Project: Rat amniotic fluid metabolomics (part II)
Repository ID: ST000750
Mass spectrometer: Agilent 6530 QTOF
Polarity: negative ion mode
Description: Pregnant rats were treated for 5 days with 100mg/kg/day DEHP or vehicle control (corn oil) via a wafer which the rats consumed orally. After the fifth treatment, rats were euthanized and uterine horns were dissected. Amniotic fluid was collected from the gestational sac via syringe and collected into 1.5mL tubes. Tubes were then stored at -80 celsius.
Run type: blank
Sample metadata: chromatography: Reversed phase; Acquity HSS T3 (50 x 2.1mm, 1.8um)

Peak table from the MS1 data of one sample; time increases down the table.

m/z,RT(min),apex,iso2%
873.708,28.35,1.4e3,-
203.885,28.36,1.8e3,-
165.895,28.38,2.0e3,-
260.900,28.38,1.6e3,-
132.869,28.42,2.3e3,-
201.886,28.43,2.7e3,-
923.695,28.43,2.1e3,-
197.809,28.44,1.6e3,-
922.692,28.45,3.7e3,-
173.928,28.47,3.3e3,-
284.879,28.71,3.7e3,-
232.915,28.74,1.5e3,-
218.959,28.81,1.4e3,-
780.580,28.88,1.4e3,-
173.928,28.97,2.8e3,-
102.939,29.04,4.2e3,-
132.869,29.10,2.3e3,-
199.851,29.14,1.6e3,-
232.913,29.21,1.4e3,-
686.608,29.22,1.8e3,-
781.584,29.23,4.8e3,-
694.636,29.23,2.7e3,-
780.581,29.25,8.2e3,-
684.606,29.25,3.7e3,-
260.901,29.35,1.4e3,-
132.868,29.38,2.2e3,-
232.915,29.39,1.5e3,-
249.844,29.44,1.4e3,-
201.884,29.46,2.3e3,-
102.933,29.50,3.9e3,-
102.952,29.50,2.8e3,-
284.876,29.55,2.9e3,-
102.939,29.66,3.9e3,-
102.933,29.86,3.7e3,-
102.952,29.86,2.6e3,-
